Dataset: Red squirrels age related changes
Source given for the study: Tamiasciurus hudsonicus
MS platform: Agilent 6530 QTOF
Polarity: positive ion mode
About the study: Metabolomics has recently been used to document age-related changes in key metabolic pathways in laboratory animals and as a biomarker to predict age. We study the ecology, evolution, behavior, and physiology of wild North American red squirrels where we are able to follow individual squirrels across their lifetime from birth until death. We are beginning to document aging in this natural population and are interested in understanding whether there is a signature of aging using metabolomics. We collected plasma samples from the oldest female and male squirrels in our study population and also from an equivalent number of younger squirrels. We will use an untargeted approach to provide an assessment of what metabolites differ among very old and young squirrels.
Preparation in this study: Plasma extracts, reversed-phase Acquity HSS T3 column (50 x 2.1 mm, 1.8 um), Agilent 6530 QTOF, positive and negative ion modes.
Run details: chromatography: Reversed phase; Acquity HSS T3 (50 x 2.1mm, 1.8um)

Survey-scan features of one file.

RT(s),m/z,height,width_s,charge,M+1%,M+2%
1320,526.321,3.4e3,3,-,-,-
1321,539.314,1.4e4,3,2,50,-
1321,288.634,1.3e4,4,2,33,-
1321,287.634,6.8e3,4,2,27,-
1321,397.308,6.1e3,5,1,31,-
1321,600.279,6.0e3,4,1,36,43
1321,289.633,5.4e3,4,-,-,-
1321,548.303,5.1e3,3,-,-,-
1321,558.296,4.9e3,3,-,-,-
1321,801.985,4.4e3,3,2,91,-
1321,270.279,3.9e3,3,-,-,-
1321,798.976,3.8e3,3,-,-,-
1321,610.307,3.4e3,3,1,39,-
1321,333.242,3.0e3,5,-,-,-
1321,559.298,3.0e3,4,-,-,-
1322,371.276,1.3e4,3,-,-,-
1322,509.336,9.7e3,4,1,42,-
1322,551.315,7.0e3,2,2,56,-
1322,560.303,3.2e3,4,2,47,-
1322,300.634,4.5e3,3,-,-,-
1322,532.322,3.6e3,3,1,35,-
1322,563.312,3.6e3,3,-,-,-
1323,291.647,2.4e4,5,2,34,-
1323,260.640,1.3e4,4,2,29,-
1323,500.278,9.3e3,3,-,-,-
1323,590.324,2.0e4,3,1,36,10
1323,382.273,7.3e3,6,-,-,-
1323,303.647,3.7e3,4,-,-,-
1324,385.293,2.3e4,5,1,21,-
1324,524.279,1.2e4,4,-,-,-
1324,531.348,4.9e3,3,-,-,-
1324,454.333,4.7e3,2,-,-,-
1324,526.295,2.0e4,3,-,-,-
1324,503.308,1.7e4,2,-,-,-
1324,415.305,1.3e4,3,1,25,-
1324,367.225,7.6e3,3,-,-,-
1324,270.624,7.1e3,4,2,29,-
1324,525.293,3.8e3,2,-,-,-
1324,142.987,3.3e3,20,-,-,-
1325,527.307,5.7e3,3,1,30,-
1325,508.347,4.8e3,4,-,-,-
1325,101.965,3.1e3,18,-,-,-
1325,184.985,2.1e4,29,1,8,42
1325,145.954,9.5e3,31,-,-,-
1325,99.969,8.5e3,28,-,-,-
1326,459.325,1.5e4,3,1,27,23
1326,424.363,8.9e3,5,1,29,-
1326,140.994,7.4e3,27,-,-,-
1326,407.334,7.0e3,5,1,26,-
1326,116.986,5.7e3,48,-,-,-
1326,239.150,3.8e3,5,-,-,-
1326,375.253,3.6e3,4,1,27,-
1326,373.237,3.5e3,5,-,-,-
1326,439.321,3.4e3,3,-,-,-
1326,140.961,3.1e3,38,-,-,-
1326,281.247,2.1e4,3,1,17,-
1326,299.257,9.1e3,3,-,-,-
1326,315.233,8.8e3,3,1,20,-
1326,387.253,7.0e3,3,1,27,-
1326,505.345,6.1e3,2,-,-,-
1326,245.159,3.6e3,3,2,30,-
1326,485.326,3.5e3,5,-,-,-
1326,306.174,3.1e3,3,-,-,-
1327,468.390,2.1e4,5,-,-,-
1327,451.364,1.1e4,4,1,24,-
1327,359.224,7.5e3,3,-,-,-
1327,265.149,6.5e3,2,-,-,-
1327,600.280,5.9e3,2,-,-,-
1327,324.148,5.5e3,3,-,-,-
1327,381.209,4.9e3,2,-,-,-
1327,602.281,3.0e3,4,-,-,-
1327,512.417,1.5e4,4,1,29,-
1327,604.294,5.9e3,3,-,-,-
1327,104.107,5.5e3,4,-,-,-
1327,283.174,3.3e3,2,-,-,-
1328,288.634,2.1e4,4,2,31,-
1328,801.986,1.0e4,3,1,50,-
1328,287.633,9.4e3,3,2,37,-
1328,289.633,9.0e3,4,1,27,-
1328,558.297,6.9e3,5,2,41,-
1328,287.134,4.5e3,3,-,-,-
1328,623.438,3.4e3,3,-,-,-
1328,562.300,3.2e3,3,2,56,-
1328,798.978,2.2e4,3,2,96,-
1328,548.301,2.0e4,4,2,63,-
1328,810.977,1.6e4,3,2,84,-
1328,807.965,9.2e3,3,2,71,-
1328,813.987,5.3e3,4,2,92,-
1328,547.801,5.2e3,4,-,-,-
1328,546.800,5.1e3,5,-,-,-
1328,292.149,4.5e3,5,-,-,-
1328,807.466,3.3e3,3,-,-,-
1329,559.299,5.9e3,4,2,45,-
1329,819.963,5.6e3,3,2,84,-
1329,818.961,3.3e3,4,2,85,-
1329,560.300,9.1e3,4,2,63,-
1329,563.317,8.9e3,4,1,32,-
1329,822.977,6.5e3,4,2,86,-
1329,300.634,4.8e3,4,-,-,-
1329,561.799,3.1e3,4,1,57,-
1330,561.397,2.2e4,5,1,33,-
1330,590.322,1.6e4,5,1,35,-
1330,444.738,9.7e3,4,2,52,-
1330,556.441,4.9e3,6,1,39,-
1330,563.811,4.9e3,5,2,58,-
1330,591.399,4.7e3,3,-,-,-
1330,453.725,4.2e3,3,2,58,-
1330,456.737,4.0e3,3,-,-,-
1330,149.023,2.2e4,3,1,9,-
1330,500.276,1.6e4,4,1,26,-
1330,231.101,1.5e4,3,1,15,-
1330,167.033,1.2e4,3,-,-,-
1330,376.249,4.2e3,5,1,33,-
1330,530.791,3.5e3,4,-,-,-
1331,973.624,1.4e4,3,1,56,19
1331,605.422,8.3e3,5,1,40,-
1331,786.975,7.6e3,3,2,78,-
1331,144.018,4.3e3,3,-,-,-
1331,537.302,4.3e3,4,-,-,-
1331,524.287,2.0e4,3,1,37,-
1331,774.977,8.4e3,3,2,86,-
1331,777.975,7.9e3,5,1,43,-
1331,269.247,7.7e3,5,-,-,-
1331,309.240,7.7e3,8,1,23,-
1331,432.737,7.7e3,3,2,57,-
1331,536.299,6.8e3,4,2,56,-
1331,995.617,6.3e3,3,1,60,-
1331,441.728,3.9e3,2,-,-,-
1331,783.963,3.2e3,3,2,83,-
1332,762.975,1.0e4,2,2,79,-
1332,765.978,1.0e4,3,2,84,-
1332,524.799,7.1e3,2,-,-,-
1332,240.099,5.3e3,4,-,-,-
1332,184.073,5.0e3,4,-,-,-
1332,275.634,4.9e3,4,-,-,-
1332,535.301,4.6e3,3,2,45,-
1332,771.966,3.3e3,2,2,87,-
1332,570.349,1.1e4,6,-,-,-
1332,276.633,8.3e3,3,2,31,-
1332,297.147,6.4e3,4,2,34,-
1332,534.298,5.8e3,3,-,-,-
1332,580.293,5.2e3,4,-,-,-
1332,277.631,3.8e3,4,-,-,-
1332,298.144,3.3e3,4,-,-,-
1332,422.770,3.1e3,3,-,-,-
1333,454.293,1.4e4,4,1,30,-
1333,530.320,1.3e4,2,-,-,-
1333,325.237,5.7e3,3,-,-,-
1333,663.420,3.8e3,3,1,54,-
1333,476.281,3.6e3,3,-,-,-
1333,586.307,3.4e3,4,-,-,-
1333,956.653,3.2e3,3,1,63,66
1333,283.263,1.0e4,5,1,21,-
1333,463.310,8.5e3,3,1,36,-
1333,528.309,6.0e3,5,-,-,-
1334,323.255,2.2e4,4,1,21,-
1334,507.332,1.3e4,4,-,-,-
1334,695.407,1.1e4,3,1,53,21
1334,140.994,7.9e3,6,-,-,-
1334,101.964,3.6e3,7,-,-,-
1334,687.415,3.4e3,4,-,-,-
1334,373.240,3.2e3,4,-,-,-
1334,358.244,8.9e3,5,-,-,-
1334,461.323,7.8e3,4,1,28,-
1334,186.981,7.4e3,7,-,-,-
1334,448.729,6.0e3,4,-,-,-
1334,297.241,5.7e3,5,-,-,-
1334,733.418,5.4e3,4,1,51,-
1334,292.655,4.7e3,3,-,-,-
1334,686.420,4.2e3,4,-,-,-
1334,369.236,4.2e3,4,-,-,-
1334,395.232,3.7e3,4,-,-,-
1334,460.731,3.0e3,3,-,-,-
1335,165.514,2.2e4,3,2,17,-
1335,436.263,2.0e4,4,-,-,-
1335,74.097,1.5e4,4,-,-,-
1335,447.124,1.5e4,3,1,23,-
1335,551.356,1.3e4,4,1,39,17
1335,465.097,1.1e4,3,1,27,49
1335,394.215,1.0e4,4,-,-,-
1335,270.021,9.0e3,3,-,-,-
1335,401.130,8.2e3,4,1,24,-
1335,809.288,5.2e3,2,-,-,-
1335,463.101,4.1e3,3,-,-,-
1335,57.071,3.4e3,3,-,-,-
1335,477.342,3.1e3,3,-,-,-
1335,409.242,1.0e4,3,-,-,-
1335,273.028,5.5e3,2,-,-,-
1335,531.358,5.4e3,3,-,-,-
1335,71.085,4.9e3,3,-,-,-
1335,330.020,3.9e3,3,-,-,-
1335,501.315,3.5e3,2,-,-,-
1335,693.397,3.0e3,3,1,50,-
1335,671.402,3.0e3,4,-,-,-
1336,84.960,2.4e4,6,-,-,-
1336,143.959,2.4e4,6,-,-,-
1336,184.985,2.0e4,6,-,-,-
1336,719.405,1.5e4,4,1,48,-
1336,595.382,1.4e4,4,1,36,15
1336,371.256,9.9e3,4,1,28,-
1336,487.339,9.8e3,4,1,35,-
1336,141.959,9.5e3,6,-,-,-
1336,145.954,9.3e3,7,-,-,-
1336,485.327,8.3e3,4,1,34,-
1336,305.247,8.3e3,3,-,-,-
1336,99.969,7.8e3,6,-,-,-
1336,505.346,7.6e3,4,-,-,-
1336,313.272,5.4e3,3,-,-,-
1336,116.986,4.6e3,6,-,-,-
1336,459.307,4.5e3,3,-,-,-
1336,422.247,3.7e3,3,-,-,-
1336,590.420,3.3e3,3,-,-,-
1336,345.239,3.2e3,5,-,-,-
1336,337.209,1.3e4,3,-,-,-
1336,639.409,1.3e4,3,1,39,-
1336,317.247,1.2e4,6,1,28,-
1336,263.237,9.5e3,2,-,-,-
1336,503.334,7.5e3,4,-,-,-
1336,635.457,4.2e3,2,-,-,-
1336,375.250,3.7e3,4,-,-,-
1336,397.232,3.6e3,4,-,-,-
1336,634.451,3.5e3,4,-,-,-
1336,340.283,3.4e3,2,-,-,-
1337,416.773,1.6e4,2,-,-,-
1337,592.337,1.4e4,2,-,-,-
1337,727.461,7.7e3,3,1,46,-
1337,389.266,4.9e3,3,-,-,-
1337,765.987,1.7e4,2,2,82,-
1337,771.478,1.0e4,5,-,-,-
1337,534.297,7.0e3,5,-,-,-
1337,516.817,3.9e3,6,-,-,-
1337,770.466,3.4e3,5,-,-,-
1337,815.512,3.0e3,5,1,55,-
1338,771.965,1.7e4,5,2,81,-
1338,770.964,5.8e3,5,-,-,-
1339,478.327,7.5e3,5,-,-,-
1340,949.628,2.0e4,3,1,36,12
1340,971.610,6.6e3,3,1,57,22
1340,775.984,4.9e3,3,2,72,-
1341,516.315,1.4e4,7,-,-,-
1341,476.278,7.4e3,4,-,-,-
1341,796.970,4.7e3,3,2,73,-
1341,523.800,4.6e3,6,-,-,-
1341,494.293,4.1e3,3,2,59,-
1341,975.647,3.5e3,3,1,54,-
1341,540.321,1.7e4,3,2,59,-
1341,276.634,1.6e4,4,2,29,-
1341,297.148,1.2e4,5,2,34,-
1341,480.316,8.7e3,3,-,-,-
1341,526.302,8.4e3,3,2,35,-
1341,787.985,7.7e3,3,2,99,-
1341,277.632,6.9e3,5,2,37,-
1341,298.146,4.9e3,5,2,36,-
1341,790.994,3.7e3,3,2,95,-
1341,598.268,3.2e3,8,-,-,-
1341,537.307,3.1e3,2,-,-,-
1342,292.655,1.4e4,4,2,32,-
1342,504.315,1.2e4,4,-,-,-
1342,580.296,6.2e3,5,-,-,-
1342,275.635,6.0e3,5,2,36,-
1342,301.641,3.8e3,3,2,42,-
1342,297.236,3.4e3,4,-,-,-
1342,549.809,3.0e3,4,-,-,-
1342,982.669,5.7e3,4,1,63,-
1342,586.310,4.2e3,4,-,-,-
1342,368.425,3.4e3,6,-,-,-
1343,341.266,2.1e4,3,1,21,-
1343,285.222,1.5e4,3,1,25,-
1343,505.341,1.2e4,4,-,-,-
1343,351.252,8.2e3,3,1,24,-
1343,321.243,7.1e3,3,1,29,-
1343,521.335,6.4e3,7,-,-,-
1343,561.396,6.2e3,3,-,-,-
1343,434.771,6.2e3,3,-,-,-
1343,984.685,5.4e3,4,1,63,30
1343,299.258,3.8e3,4,-,-,-
1343,435.281,3.1e3,3,-,-,-
1343,592.338,2.1e4,3,1,35,-
1343,99.969,9.8e3,21,-,-,-
1343,389.269,6.6e3,3,1,24,-
1343,336.322,5.7e3,3,-,-,-
1343,335.256,4.6e3,4,-,-,-
1343,576.283,4.2e3,5,-,-,-
1343,380.328,4.1e3,3,-,-,-
1343,116.986,4.1e3,4,-,-,-
1343,503.331,4.1e3,2,-,-,-
1343,463.335,3.8e3,5,-,-,-
1343,573.373,3.5e3,5,-,-,-
1343,363.306,3.2e3,4,-,-,-
1343,311.255,3.1e3,5,-,-,-
1343,433.298,3.0e3,3,-,-,-
1344,487.341,1.9e4,3,1,27,-
1344,489.354,1.3e4,3,1,37,23
1344,506.359,1.1e4,3,-,-,-
1344,186.981,1.0e4,21,1,14,17
1344,140.995,9.3e3,21,-,-,-
1344,141.960,8.9e3,5,-,-,-
1344,309.238,6.4e3,3,-,-,-
1344,531.361,5.5e3,4,-,-,-
1344,449.356,5.1e3,4,-,-,-
1344,413.268,5.0e3,5,1,33,-
1344,485.326,4.9e3,4,-,-,-
1344,101.965,4.6e3,21,-,-,-
1344,559.398,4.4e3,3,-,-,-
1344,305.244,4.2e3,3,-,-,-
1344,304.655,4.0e3,3,-,-,-
1344,513.359,4.0e3,4,-,-,-
1344,374.300,3.9e3,3,-,-,-
1344,142.990,3.8e3,17,-,-,-
1344,479.361,3.7e3,2,-,-,-
1344,167.016,3.1e3,19,-,-,-
1344,528.322,2.2e4,3,-,-,-
1344,349.216,1.8e4,2,-,-,-
1344,507.363,8.7e3,2,-,-,-
1344,529.333,8.6e3,4,1,38,-
1344,327.232,7.9e3,3,-,-,-
1344,383.257,5.1e3,3,-,-,-
1344,424.363,3.3e3,2,-,-,-
1345,528.820,6.6e3,3,-,-,-
1345,572.371,6.6e3,3,-,-,-
1345,537.311,4.9e3,4,2,49,-
1345,473.346,2.0e4,3,1,29,-
1345,560.313,7.3e3,6,-,-,-
1345,606.308,6.8e3,6,1,43,-
1345,788.992,4.1e3,5,2,93,-
1345,468.388,3.7e3,3,-,-,-
1346,517.372,1.8e4,4,-,-,-
1346,805.008,1.4e4,3,2,94,-
1346,290.640,1.3e4,5,1,23,-
1346,810.987,1.2e4,3,2,78,-
1346,549.318,9.6e3,3,2,51,-
1346,548.815,5.0e3,4,-,-,-
1346,288.142,4.0e3,5,-,-,-
1346,625.453,3.1e3,3,1,50,-
1346,288.641,1.0e4,6,2,34,-
1346,809.984,4.5e3,3,2,77,-
1346,556.439,4.1e3,5,-,-,-
1347,561.396,1.6e4,3,1,34,-
1347,605.424,1.4e4,3,1,39,15
1347,780.980,3.6e3,3,1,49,-
1347,600.467,3.5e3,4,-,-,-
1347,272.665,3.3e3,5,-,-,-
1347,530.317,3.0e3,3,-,-,-
1347,502.292,2.0e4,2,-,-,-
1347,649.449,1.2e4,3,1,38,13
1347,520.319,1.1e4,2,-,-,-
1347,693.475,8.9e3,3,1,35,-
1347,520.810,5.9e3,3,1,28,-
1347,617.278,4.2e3,6,1,57,-
1347,291.146,4.1e3,4,-,-,-
1347,644.491,3.1e3,3,-,-,-
1348,354.410,1.9e4,3,1,30,-
1348,737.503,6.1e3,3,1,40,-
1348,498.351,3.3e3,4,-,-,-
1348,543.324,3.2e3,3,-,-,-
1348,377.268,3.2e3,3,-,-,-
1348,424.274,3.7e3,2,-,-,-
1348,612.324,3.6e3,7,-,-,-
1348,535.829,3.2e3,6,-,-,-
1348,825.551,3.0e3,4,1,64,-
1349,602.298,4.2e3,5,1,48,53
1349,520.330,1.3e4,2,-,-,-
1349,321.242,5.6e3,6,-,-,-
1349,317.216,4.8e3,3,-,-,-
1349,394.759,3.0e3,2,-,-,-
1350,259.649,1.7e4,3,-,-,-
1350,519.335,9.0e3,7,-,-,-
1350,479.354,5.1e3,4,-,-,-
1350,959.672,4.5e3,3,-,-,-
1350,986.696,3.9e3,6,1,56,-
1350,289.150,3.7e3,3,-,-,-
1350,308.190,2.2e4,3,-,-,-
1350,267.164,1.7e4,3,-,-,-
1350,561.410,1.6e4,4,1,33,-
1350,326.164,1.3e4,3,-,-,-
1350,521.410,9.1e3,3,-,-,-
1350,495.371,7.9e3,3,-,-,-
1350,365.190,5.9e3,3,1,30,-
1350,328.159,5.5e3,3,-,-,-
1350,373.754,5.5e3,2,-,-,-
1350,499.323,5.2e3,4,-,-,-
1350,483.352,5.2e3,3,-,-,-
1350,319.230,4.8e3,4,-,-,-
1350,154.598,4.4e3,3,-,-,-
1350,451.370,3.6e3,4,-,-,-
1351,460.284,1.9e4,3,-,-,-
1351,465.357,1.3e4,4,1,31,-
1351,485.333,6.8e3,4,1,40,-
1351,488.344,6.0e3,3,-,-,-
1351,238.626,5.6e3,3,-,-,-
1351,305.661,5.5e3,4,2,38,-
1351,514.347,5.0e3,3,-,-,-
1351,437.314,4.5e3,6,-,-,-
1351,425.275,3.6e3,3,-,-,-
1351,268.157,3.4e3,3,-,-,-
1351,989.690,3.2e3,5,1,89,-
1351,274.655,1.7e4,3,2,31,-
1351,534.356,1.3e4,2,-,-,-
1351,401.268,1.2e4,3,1,34,-
1351,530.331,9.3e3,3,-,-,-
